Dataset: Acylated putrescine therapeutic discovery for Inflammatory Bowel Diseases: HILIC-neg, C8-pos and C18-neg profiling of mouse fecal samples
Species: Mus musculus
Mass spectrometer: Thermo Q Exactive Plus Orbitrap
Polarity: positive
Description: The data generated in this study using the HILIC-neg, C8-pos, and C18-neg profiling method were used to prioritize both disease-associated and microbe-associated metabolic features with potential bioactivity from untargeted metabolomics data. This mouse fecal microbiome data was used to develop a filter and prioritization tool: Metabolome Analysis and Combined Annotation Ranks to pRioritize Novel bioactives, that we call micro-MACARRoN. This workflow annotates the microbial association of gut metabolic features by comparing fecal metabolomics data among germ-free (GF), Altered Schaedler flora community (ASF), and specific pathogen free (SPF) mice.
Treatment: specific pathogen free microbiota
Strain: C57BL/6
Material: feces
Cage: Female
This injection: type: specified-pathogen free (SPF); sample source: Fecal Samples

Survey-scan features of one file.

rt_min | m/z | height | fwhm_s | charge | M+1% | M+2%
6.99 | 682.577 | 4.5e5 | 4 | 1 | 44 | -
6.99 | 717.188 | 3.8e5 | 8 | 3 | 106 | -
7.00 | 405.334 | 7.7e5 | 4 | 1 | 23 | -
7.00 | 595.781 | 3.0e5 | 7 | - | - | -
7.01 | 688.506 | 3.3e5 | 7 | - | - | -
7.01 | 580.437 | 4.7e5 | 8 | 3 | 105 | -
7.01 | 371.352 | 3.4e5 | 4 | - | - | -
7.01 | 633.794 | 3.0e5 | 7 | 3 | 111 | -
7.01 | 393.334 | 1.4e6 | 3 | 1 | 25 | -
7.01 | 702.513 | 5.5e5 | 6 | 3 | 87 | -
7.01 | 595.447 | 5.4e5 | 7 | - | - | -
7.01 | 619.454 | 2.9e5 | 8 | - | - | -
7.02 | 596.489 | 1.3e6 | 4 | 1 | 41 | 10
7.02 | 480.278 | 4.8e5 | 6 | - | - | -
7.02 | 692.468 | 3.0e5 | 6 | - | - | -
7.02 | 738.534 | 3.0e5 | 5 | 1 | 57 | -
7.03 | 755.560 | 1.1e6 | 4 | 1 | 47 | 17
7.03 | 612.194 | 3.2e5 | 6 | - | - | -
7.03 | 405.313 | 3.0e5 | 5 | 1 | 29 | -
7.03 | 411.324 | 5.4e5 | 5 | 1 | 28 | -
7.04 | 421.383 | 1.5e6 | 4 | 1 | 36 | 7
7.04 | 498.289 | 5.1e5 | 5 | 1 | 32 | -
7.04 | 457.404 | 3.3e5 | 4 | 1 | 35 | -
7.04 | 404.410 | 1.0e6 | 4 | 1 | 23 | -
7.04 | 767.710 | 6.3e5 | 3 | 1 | 53 | 16
7.04 | 488.446 | 4.2e5 | 5 | 1 | 38 | -
7.04 | 861.638 | 3.2e5 | 8 | 2 | 102 | -
7.04 | 973.804 | 3.1e5 | 3 | 1 | 58 | -
7.05 | 608.432 | 9.5e5 | 4 | 1 | 33 | -
7.05 | 840.127 | 8.7e5 | 10 | 2 | 52 | -
7.05 | 687.837 | 5.6e5 | 7 | 3 | 101 | -
7.05 | 732.684 | 4.7e5 | 4 | 1 | 55 | -
7.05 | 851.747 | 2.9e5 | 3 | 1 | 76 | -
7.05 | 566.430 | 5.2e5 | 8 | - | - | -
7.05 | 589.930 | 3.0e5 | 8 | - | - | -
7.05 | 565.762 | 9.2e5 | 10 | 1 | 27 | -
7.05 | 673.161 | 5.5e5 | 9 | 3 | 125 | -
7.05 | 601.187 | 3.0e5 | 7 | 2 | 48 | -
7.06 | 839.626 | 8.3e5 | 9 | - | - | -
7.06 | 505.404 | 6.6e5 | 4 | - | - | -
7.06 | 619.119 | 3.1e5 | 7 | - | - | -
7.06 | 464.410 | 6.2e5 | 4 | 1 | 33 | -
7.06 | 371.400 | 5.4e5 | 4 | 1 | 27 | -
7.06 | 673.830 | 4.1e5 | 8 | - | - | -
7.06 | 780.895 | 3.3e5 | 7 | - | - | -
7.06 | 697.167 | 3.1e5 | 6 | - | - | -
7.07 | 362.339 | 1.1e6 | 5 | 1 | 27 | -
7.07 | 658.820 | 6.5e5 | 9 | - | - | -
7.07 | 469.365 | 5.6e5 | 5 | 1 | 33 | -
7.07 | 934.641 | 5.5e5 | 4 | 1 | 70 | 25
7.07 | 590.180 | 3.0e5 | 7 | - | - | -
7.08 | 447.383 | 3.2e5 | 4 | - | - | -
7.08 | 566.096 | 8.9e5 | 10 | - | - | -
7.08 | 939.596 | 3.5e5 | 4 | 1 | 66 | -
7.09 | 644.145 | 7.0e5 | 9 | - | - | -
7.09 | 765.886 | 3.2e5 | 7 | - | - | -
7.09 | 578.923 | 3.2e5 | 8 | - | - | -
7.09 | 910.588 | 3.5e5 | 5 | 2 | 103 | -
7.09 | 579.174 | 3.4e5 | 6 | - | - | -
7.10 | 766.220 | 4.4e5 | 6 | 3 | 76 | -
7.10 | 659.155 | 3.9e5 | 9 | - | - | -
7.10 | 643.810 | 7.1e5 | 8 | 1 | 28 | -
7.10 | 658.486 | 6.2e5 | 9 | - | - | -
7.10 | 781.576 | 4.6e5 | 5 | - | - | -
7.10 | 682.826 | 2.9e5 | 7 | - | - | -
7.11 | 409.346 | 6.8e5 | 5 | 1 | 32 | -
7.11 | 506.399 | 3.3e5 | 3 | 1 | 36 | -
7.11 | 751.210 | 3.7e5 | 8 | 3 | 117 | -
7.12 | 751.879 | 3.1e5 | 9 | - | - | -
7.12 | 517.481 | 1.4e6 | 4 | - | - | -
7.12 | 629.135 | 7.3e5 | 9 | 3 | 99 | -
7.12 | 644.479 | 4.6e5 | 7 | - | - | -
7.13 | 419.349 | 3.6e5 | 4 | - | - | -
7.13 | 498.346 | 3.0e5 | 11 | - | - | -
7.13 | 567.917 | 3.0e5 | 5 | - | - | -
7.14 | 467.386 | 5.4e5 | 4 | 1 | 47 | -
7.15 | 736.532 | 4.8e5 | 5 | 3 | 113 | -
7.15 | 568.167 | 3.5e5 | 8 | - | - | -
7.15 | 557.161 | 3.4e5 | 6 | - | - | -
7.15 | 416.410 | 1.5e6 | 4 | 1 | 28 | -
7.15 | 388.355 | 1.4e6 | 4 | 1 | 26 | 5
7.15 | 399.383 | 1.0e6 | 4 | 1 | 26 | -
7.15 | 397.415 | 5.4e5 | 3 | 1 | 30 | -
7.15 | 653.477 | 3.2e5 | 7 | 3 | 67 | -
7.16 | 721.859 | 5.3e5 | 7 | 3 | 111 | -
7.16 | 615.128 | 4.9e5 | 8 | - | - | -
7.16 | 546.154 | 3.5e5 | 6 | - | - | -
7.17 | 296.219 | 7.5e5 | 80 | - | - | -
7.17 | 614.460 | 7.5e5 | 9 | - | - | -
7.17 | 626.704 | 3.9e5 | 6 | - | - | -
7.17 | 712.551 | 3.0e5 | 4 | 1 | 49 | -
7.17 | 653.141 | 3.0e5 | 7 | - | - | -
7.17 | 453.370 | 7.8e5 | 9 | - | - | -
7.17 | 638.466 | 3.2e5 | 8 | 3 | 97 | -
7.18 | 614.794 | 7.6e5 | 7 | - | - | -
7.19 | 416.388 | 7.2e5 | 3 | - | - | -
7.19 | 599.784 | 6.4e5 | 9 | 3 | 119 | -
7.19 | 707.184 | 5.8e5 | 7 | 3 | 114 | -
7.19 | 620.411 | 3.4e5 | 4 | 1 | 43 | -
7.19 | 615.443 | 2.9e5 | 7 | 2 | 98 | -
7.20 | 890.659 | 3.6e5 | 8 | 2 | 112 | -
7.21 | 615.697 | 4.6e5 | 6 | - | - | -
7.21 | 453.334 | 3.4e5 | 4 | 1 | 36 | -
7.21 | 551.425 | 1.8e6 | 4 | 1 | 45 | 8
7.21 | 415.378 | 1.8e6 | 3 | - | - | -
7.21 | 693.177 | 5.4e5 | 6 | - | - | -
7.21 | 397.367 | 4.2e5 | 4 | 1 | 33 | -
7.21 | 446.420 | 3.1e5 | 3 | 1 | 31 | -
7.21 | 585.109 | 1.4e6 | 9 | 1 | 21 | -
7.21 | 868.646 | 9.4e5 | 9 | 2 | 95 | -
7.21 | 692.508 | 7.2e5 | 8 | - | - | -
7.21 | 393.334 | 4.6e5 | 4 | - | - | -
7.21 | 799.908 | 3.0e5 | 7 | - | - | -
7.23 | 397.383 | 4.6e5 | 3 | 1 | 33 | -
7.23 | 604.691 | 4.4e5 | 7 | - | - | -
7.23 | 564.462 | 3.9e5 | 4 | 1 | 36 | -
7.23 | 419.328 | 3.7e5 | 4 | - | - | -
7.23 | 585.444 | 1.2e6 | 9 | 3 | 64 | -
7.23 | 692.843 | 7.7e5 | 8 | - | - | -
7.23 | 569.416 | 4.9e5 | 4 | 1 | 45 | -
7.23 | 388.378 | 3.5e5 | 3 | 1 | 26 | -
7.23 | 604.941 | 3.0e5 | 7 | - | - | -
7.24 | 677.833 | 8.1e5 | 7 | - | - | -
7.24 | 800.243 | 3.7e5 | 8 | - | - | -
7.24 | 663.493 | 9.3e5 | 8 | 3 | 64 | -
7.24 | 785.233 | 3.6e5 | 7 | 3 | 95 | -
7.25 | 678.167 | 8.9e5 | 8 | - | - | -
7.26 | 770.557 | 4.2e5 | 7 | 3 | 117 | -
7.26 | 593.434 | 4.1e5 | 10 | 2 | 72 | -
7.26 | 593.684 | 3.9e5 | 8 | 2 | 46 | -
7.26 | 664.161 | 3.4e5 | 6 | - | - | -
7.26 | 485.339 | 3.2e5 | 4 | 1 | 29 | -
7.26 | 582.426 | 3.0e5 | 8 | 2 | 115 | -
7.27 | 478.425 | 1.3e6 | 4 | 1 | 37 | -
7.27 | 678.502 | 5.3e5 | 9 | - | - | -
7.27 | 682.447 | 4.5e5 | 4 | 1 | 51 | -
7.28 | 599.446 | 1.8e6 | 7 | 1 | 48 | 10
7.28 | 653.454 | 7.8e5 | 6 | 1 | 47 | -
7.28 | 571.671 | 6.1e5 | 6 | - | - | -
7.28 | 421.329 | 5.6e5 | 4 | 1 | 29 | -
7.28 | 582.677 | 4.1e5 | 8 | 2 | 44 | -
7.28 | 571.420 | 3.6e5 | 8 | 2 | 88 | -
7.28 | 964.208 | 3.0e5 | 8 | 1 | 33 | -
7.28 | 663.158 | 8.4e5 | 9 | - | - | -
7.28 | 454.389 | 8.2e5 | 4 | 1 | 34 | -
7.28 | 756.216 | 5.9e5 | 7 | 1 | 17 | -
7.30 | 672.823 | 3.0e5 | 7 | - | - | -
7.30 | 688.551 | 1.1e6 | 4 | 1 | 50 | 14
7.30 | 648.483 | 9.7e5 | 8 | 3 | 106 | -
7.30 | 469.329 | 3.6e5 | 9 | 1 | 36 | -
7.30 | 693.509 | 3.1e5 | 9 | 1 | 30 | -
7.30 | 560.414 | 3.7e5 | 7 | - | - | -
7.30 | 652.221 | 3.0e5 | 7 | 2 | 43 | -
7.31 | 755.882 | 5.2e5 | 7 | - | - | -
7.31 | 756.551 | 3.9e5 | 8 | - | - | -
7.31 | 633.807 | 9.9e5 | 9 | 3 | 103 | -
7.31 | 741.207 | 5.3e5 | 7 | 3 | 142 | -
7.31 | 641.214 | 3.6e5 | 6 | - | - | -
7.31 | 941.694 | 3.0e5 | 7 | 2 | 124 | -
7.32 | 727.200 | 5.7e5 | 9 | - | - | -
7.32 | 560.664 | 4.3e5 | 6 | - | - | -
7.32 | 560.915 | 3.8e5 | 6 | - | - | -
7.32 | 640.963 | 3.0e5 | 6 | - | - | -
7.33 | 727.534 | 2.9e5 | 7 | - | - | -
7.33 | 431.329 | 3.6e5 | 4 | - | - | -
7.34 | 726.531 | 6.5e5 | 8 | 3 | 125 | -
7.34 | 619.800 | 5.7e5 | 10 | - | - | -
7.34 | 549.658 | 4.2e5 | 7 | - | - | -
7.34 | 630.208 | 4.1e5 | 7 | - | - | -
7.34 | 442.404 | 7.2e5 | 3 | 1 | 32 | -
7.34 | 646.427 | 3.0e5 | 3 | 1 | 41 | -
7.35 | 619.131 | 8.9e5 | 9 | - | - | -
7.35 | 711.856 | 8.4e5 | 9 | 3 | 109 | -
7.35 | 447.381 | 6.6e5 | 4 | 1 | 29 | -
7.35 | 619.201 | 4.5e5 | 7 | - | - | -
7.36 | 919.680 | 3.6e5 | 10 | 1 | 63 | -
7.36 | 629.957 | 2.9e5 | 7 | - | - | -
7.36 | 697.849 | 7.2e5 | 7 | - | - | -
7.36 | 712.859 | 3.6e5 | 7 | - | - | -
7.37 | 619.468 | 9.6e5 | 8 | - | - | -
7.37 | 538.651 | 3.8e5 | 7 | - | - | -
7.37 | 604.791 | 1.7e6 | 10 | - | - | -
7.37 | 409.365 | 4.6e5 | 4 | 1 | 25 | -
7.37 | 549.408 | 4.6e5 | 9 | - | - | -
7.37 | 618.950 | 3.4e5 | 6 | - | - | -
7.37 | 402.349 | 3.1e5 | 4 | - | - | -
7.38 | 920.182 | 4.3e5 | 9 | - | - | -
7.38 | 538.401 | 3.6e5 | 7 | 2 | 80 | -
7.39 | 604.456 | 1.8e6 | 9 | - | - | -
7.39 | 447.346 | 1.1e6 | 10 | 1 | 32 | -
7.39 | 605.125 | 1.1e6 | 10 | - | - | -
7.39 | 552.428 | 9.3e5 | 5 | 1 | 22 | -
7.39 | 608.465 | 7.5e5 | 4 | - | - | -
7.39 | 431.352 | 7.1e5 | 4 | 1 | 30 | -
7.39 | 712.524 | 5.7e5 | 8 | - | - | -
7.39 | 650.358 | 5.3e5 | 4 | 2 | 77 | -
7.39 | 819.590 | 4.0e5 | 7 | - | - | -
7.39 | 804.580 | 3.5e5 | 6 | 3 | 122 | -
7.39 | 897.668 | 8.6e5 | 9 | 2 | 100 | -
7.40 | 608.195 | 5.5e5 | 7 | 2 | 39 | -
7.40 | 697.180 | 9.1e5 | 9 | 3 | 119 | -
7.40 | 366.139 | 5.1e5 | 4 | - | - | -
7.40 | 605.459 | 4.8e5 | 8 | - | - | -
7.40 | 609.469 | 3.1e5 | 4 | - | - | -
7.41 | 682.505 | 1.2e6 | 8 | 1 | 34 | -
7.41 | 663.483 | 1.4e6 | 3 | 1 | 43 | 10
7.41 | 685.465 | 1.1e6 | 4 | 1 | 42 | 11
7.41 | 607.944 | 4.7e5 | 7 | 2 | 71 | -
7.41 | 790.573 | 4.1e5 | 7 | - | - | -
7.42 | 645.472 | 5.5e5 | 3 | 1 | 43 | -
7.42 | 789.904 | 4.4e5 | 7 | 1 | 58 | -
7.42 | 805.249 | 3.2e5 | 7 | - | - | -
7.42 | 369.352 | 7.6e5 | 4 | - | - | -
7.42 | 597.188 | 5.8e5 | 8 | 2 | 36 | -
7.42 | 586.432 | 4.8e5 | 7 | - | - | -
7.43 | 790.239 | 5.3e5 | 8 | 1 | 22 | -
7.43 | 597.439 | 4.1e5 | 8 | - | - | -
7.43 | 698.183 | 3.3e5 | 8 | - | - | -
7.44 | 682.839 | 1.2e6 | 9 | 3 | 64 | -
7.44 | 688.551 | 1.1e6 | 5 | 1 | 46 | -
7.44 | 306.277 | 6.2e5 | 67 | - | - | -
7.44 | 775.229 | 5.4e5 | 7 | 3 | 126 | -
7.44 | 585.931 | 5.3e5 | 8 | - | - | -
7.44 | 992.727 | 3.3e5 | 9 | 2 | 100 | -
7.44 | 668.164 | 1.4e6 | 9 | 3 | 62 | -
7.44 | 650.535 | 5.6e5 | 11 | 1 | 46 | 14
7.44 | 736.696 | 4.2e5 | 3 | - | - | -
7.45 | 596.937 | 5.1e5 | 5 | - | - | -
7.45 | 586.181 | 5.4e5 | 8 | 2 | 47 | -
7.46 | 435.381 | 3.1e5 | 4 | 1 | 34 | -
7.46 | 644.467 | 3.1e5 | 6 | - | - | -
7.46 | 667.829 | 1.2e6 | 9 | 1 | 37 | -
7.46 | 653.823 | 8.8e5 | 8 | - | - | -
7.46 | 430.404 | 8.6e5 | 4 | 1 | 32 | -
7.46 | 644.718 | 4.8e5 | 7 | - | - | -
7.46 | 574.924 | 4.7e5 | 7 | 2 | 86 | -
7.46 | 797.717 | 4.2e5 | 3 | 1 | 67 | -
7.46 | 970.714 | 3.5e5 | 8 | - | - | -
7.46 | 488.431 | 3.7e5 | 4 | - | - | -
7.46 | 655.725 | 3.4e5 | 7 | - | - | -
7.47 | 575.175 | 6.7e5 | 7 | - | - | -
7.47 | 760.553 | 6.1e5 | 8 | 3 | 130 | -
7.47 | 563.917 | 5.2e5 | 8 | 2 | 65 | -
7.47 | 861.512 | 4.1e5 | 4 | - | - | -
7.48 | 653.154 | 1.2e6 | 9 | 3 | 112 | -
7.48 | 745.878 | 7.6e5 | 7 | 1 | 49 | -
7.48 | 655.493 | 3.6e5 | 9 | 1 | 49 | -
7.48 | 655.975 | 3.3e5 | 6 | - | - | -
7.48 | 839.531 | 3.1e5 | 4 | 1 | 59 | -
7.48 | 553.390 | 7.1e5 | 4 | 1 | 33 | -
7.48 | 746.547 | 6.8e5 | 7 | - | - | -
7.48 | 564.168 | 6.3e5 | 7 | - | - | -
7.49 | 644.968 | 3.4e5 | 5 | - | - | -
7.49 | 654.157 | 3.7e5 | 9 | - | - | -
7.49 | 1099.710 | 3.4e5 | 4 | - | - | -
7.50 | 746.212 | 1.1e6 | 8 | 1 | 14 | -
7.50 | 384.383 | 3.6e5 | 3 | 1 | 26 | -
7.50 | 948.701 | 4.6e5 | 9 | 2 | 89 | -
7.50 | 971.216 | 3.7e5 | 8 | - | - | -
7.50 | 633.460 | 3.6e5 | 6 | - | - | -
7.50 | 638.478 | 1.2e6 | 10 | 3 | 113 | -
7.50 | 405.372 | 6.9e5 | 5 | 1 | 30 | -
7.50 | 552.911 | 5.0e5 | 7 | - | - | -
7.51 | 639.481 | 4.1e5 | 9 | - | - | -
7.51 | 544.509 | 3.2e5 | 4 | 1 | 45 | -
7.51 | 731.202 | 1.0e6 | 8 | 3 | 107 | -
7.51 | 553.161 | 6.0e5 | 7 | - | - | -
7.51 | 657.592 | 5.6e5 | 3 | 1 | 41 | -
7.51 | 622.454 | 4.7e5 | 7 | - | - | -
7.51 | 633.962 | 4.0e5 | 8 | - | - | -
7.52 | 717.196 | 7.6e5 | 10 | - | - | -
7.52 | 839.271 | 3.0e5 | 6 | - | - | -
7.53 | 574.483 | 1.3e6 | 11 | 1 | 44 | 10
7.53 | 451.375 | 1.1e6 | 4 | 1 | 32 | -
7.53 | 446.420 | 7.6e5 | 4 | 1 | 32 | -
7.53 | 633.711 | 5.7e5 | 7 | 2 | 42 | -
7.53 | 429.394 | 5.6e5 | 3 | - | - | -
7.53 | 732.206 | 3.8e5 | 9 | - | - | -
7.53 | 569.385 | 3.4e5 | 5 | 1 | 47 | -
7.53 | 564.430 | 8.2e5 | 3 | 1 | 33 | -
7.53 | 622.705 | 5.3e5 | 8 | 2 | 52 | -
7.53 | 553.412 | 4.1e5 | 6 | - | - | -
7.53 | 690.566 | 3.7e5 | 5 | 1 | 43 | -
7.53 | 810.255 | 2.9e5 | 5 | - | - | -
7.54 | 624.472 | 1.5e6 | 9 | - | - | -
7.54 | 716.527 | 1.0e6 | 8 | 3 | 128 | -
7.54 | 731.871 | 7.8e5 | 9 | - | - | -
7.54 | 624.806 | 6.2e5 | 8 | - | - | -
7.54 | 824.261 | 4.6e5 | 6 | - | - | -
7.54 | 403.398 | 3.8e5 | 4 | - | - | -
7.54 | 442.404 | 5.2e5 | 5 | 1 | 30 | -
7.54 | 622.955 | 4.7e5 | 7 | - | - | -
7.54 | 717.531 | 4.6e5 | 7 | - | - | -
7.54 | 458.435 | 4.2e5 | 4 | - | - | -
7.54 | 542.155 | 5.5e5 | 7 | - | - | -
7.55 | 444.420 | 1.7e6 | 3 | 1 | 31 | -
7.55 | 402.394 | 1.3e6 | 4 | - | - | -
7.55 | 702.855 | 4.9e5 | 8 | - | - | -
7.55 | 809.586 | 4.8e5 | 8 | - | - | -
7.55 | 541.904 | 4.6e5 | 7 | 2 | 73 | -
7.55 | 820.530 | 4.0e5 | 4 | 1 | 39 | -
7.55 | 823.927 | 3.7e5 | 8 | - | - | -
7.55 | 427.378 | 3.4e5 | 5 | - | - | -
7.55 | 429.331 | 3.3e5 | 3 | - | - | -
7.55 | 702.186 | 1.4e6 | 9 | - | - | -
7.55 | 449.375 | 1.3e6 | 4 | 1 | 32 | -
7.55 | 567.420 | 9.8e5 | 12 | - | - | -
7.55 | 927.189 | 9.1e5 | 10 | 2 | 62 | -
7.55 | 531.149 | 4.6e5 | 7 | - | - | -
7.55 | 530.898 | 4.1e5 | 8 | - | - | -
7.56 | 407.349 | 1.0e6 | 4 | 1 | 29 | -
7.56 | 795.245 | 5.9e5 | 7 | - | - | -
7.56 | 611.447 | 5.6e5 | 7 | 2 | 94 | -
7.56 | 520.142 | 3.4e5 | 7 | - | - | -
7.56 | 795.579 | 2.9e5 | 8 | - | - | -
7.57 | 591.417 | 9.9e5 | 6 | 1 | 47 | -
7.57 | 600.942 | 5.3e5 | 8 | 2 | 58 | -
7.57 | 809.920 | 4.4e5 | 6 | - | - | -
7.57 | 809.251 | 4.2e5 | 7 | - | - | -
7.57 | 702.521 | 9.8e5 | 7 | - | - | -
7.57 | 653.454 | 9.0e5 | 4 | 1 | 51 | 17
7.57 | 926.688 | 7.9e5 | 10 | - | - | -
7.57 | 611.698 | 5.9e5 | 8 | - | - | -
7.57 | 664.551 | 5.0e5 | 4 | 1 | 44 | -
7.58 | 701.852 | 1.2e6 | 9 | - | - | -
7.58 | 600.691 | 7.2e5 | 7 | 2 | 43 | -
7.58 | 794.911 | 6.4e5 | 7 | - | - | -
7.58 | 896.630 | 4.8e5 | 4 | 1 | 53 | -
7.58 | 519.891 | 3.3e5 | 5 | - | - | -
7.58 | 590.186 | 3.0e5 | 7 | - | - | -
7.58 | 799.805 | 3.6e5 | 4 | 1 | 60 | -
7.59 | 589.936 | 6.4e5 | 6 | - | - | -
7.59 | 670.235 | 4.4e5 | 6 | - | - | -
7.59 | 1022.250 | 3.4e5 | 7 | - | - | -
7.59 | 687.176 | 1.3e6 | 9 | 3 | 109 | -
7.59 | 794.576 | 4.9e5 | 8 | - | - | -
7.59 | 238.067 | 3.4e5 | 67 | - | - | -
7.60 | 631.491 | 1.0e6 | 3 | 1 | 35 | -
7.60 | 780.570 | 5.8e5 | 8 | - | - | -
7.60 | 626.535 | 5.6e5 | 5 | 1 | 38 | -
7.60 | 800.139 | 4.7e5 | 3 | 3 | 81 | -
7.60 | 589.685 | 7.4e5 | 8 | - | - | -
7.60 | 579.180 | 3.1e5 | 7 | - | - | -
7.61 | 589.434 | 6.0e5 | 9 | 1 | 24 | -
7.61 | 687.845 | 9.1e5 | 10 | - | - | -
7.61 | 780.235 | 8.2e5 | 7 | - | - | -
7.61 | 688.180 | 4.4e5 | 9 | - | - | -
7.61 | 658.977 | 3.4e5 | 7 | 2 | 83 | -
7.62 | 435.344 | 1.2e6 | 5 | - | - | -
7.62 | 673.505 | 4.5e5 | 9 | - | - | -
7.62 | 457.326 | 3.5e5 | 4 | - | - | -
7.62 | 567.672 | 8.4e5 | 7 | - | - | -
7.62 | 641.353 | 4.1e5 | 4 | 2 | 75 | -
7.62 | 766.228 | 3.1e5 | 9 | - | - | -
7.63 | 779.901 | 6.9e5 | 8 | 1 | 43 | -
7.63 | 648.222 | 5.1e5 | 7 | - | - | -
7.63 | 385.273 | 3.3e5 | 4 | - | - | -
7.63 | 436.348 | 2.9e5 | 5 | - | - | -
7.63 | 672.501 | 1.5e6 | 8 | 3 | 116 | -
7.63 | 765.225 | 8.4e5 | 8 | - | - | -
7.63 | 578.679 | 7.6e5 | 8 | - | - | -
7.63 | 578.427 | 6.4e5 | 9 | 2 | 86 | -
7.63 | 1000.237 | 4.3e5 | 8 | - | - | -
7.63 | 783.591 | 4.1e5 | 5 | 1 | 32 | -
7.63 | 366.139 | 3.0e5 | 5 | - | - | -
7.64 | 659.228 | 3.9e5 | 7 | - | - | -
7.65 | 544.509 | 1.5e6 | 3 | 1 | 40 | 10
7.65 | 765.560 | 1.1e6 | 8 | 3 | 70 | -
7.65 | 884.543 | 8.8e5 | 6 | 1 | 59 | 18
7.65 | 412.415 | 4.7e5 | 3 | 1 | 26 | -
7.65 | 977.722 | 4.3e5 | 8 | 1 | 68 | -
7.65 | 999.735 | 3.7e5 | 8 | - | - | -
7.65 | 657.826 | 1.5e6 | 9 | 3 | 119 | -
7.65 | 637.465 | 6.6e5 | 8 | - | - | -
7.65 | 647.971 | 3.8e5 | 7 | 2 | 102 | -
7.65 | 858.284 | 2.9e5 | 9 | - | - | -
7.66 | 637.215 | 6.2e5 | 6 | 2 | 44 | -
7.66 | 843.943 | 3.2e5 | 7 | - | - | -
7.66 | 567.923 | 4.9e5 | 7 | - | - | -
7.66 | 750.550 | 1.1e6 | 8 | 3 | 114 | -
7.66 | 636.460 | 6.5e5 | 9 | 2 | 68 | -
7.66 | 658.829 | 5.4e5 | 7 | - | - | -
7.66 | 978.224 | 4.8e5 | 9 | - | - | -
7.66 | 395.367 | 3.6e5 | 4 | 1 | 29 | -
7.67 | 690.566 | 1.5e6 | 3 | 1 | 39 | 11
7.67 | 644.153 | 7.5e5 | 9 | - | - | -
7.67 | 556.665 | 7.0e5 | 7 | 2 | 36 | -
7.67 | 383.367 | 6.6e5 | 4 | 1 | 31 | -
7.67 | 421.365 | 3.8e5 | 4 | 1 | 27 | 39
7.67 | 843.274 | 3.0e5 | 9 | - | - | -
7.67 | 740.519 | 3.8e5 | 4 | 1 | 54 | -
7.68 | 583.508 | 3.1e5 | 4 | - | - | -
7.68 | 736.209 | 1.4e6 | 8 | 3 | 74 | -
7.68 | 688.551 | 1.0e6 | 5 | 1 | 61 | -
7.68 | 828.933 | 5.0e5 | 8 | 1 | 22 | -
7.68 | 843.609 | 4.1e5 | 7 | - | - | -
7.68 | 545.910 | 4.0e5 | 8 | - | - | -
7.69 | 461.360 | 1.8e6 | 3 | 1 | 25 | -
7.69 | 734.577 | 1.7e6 | 5 | 1 | 43 | -
7.69 | 626.209 | 8.2e5 | 7 | - | - | -
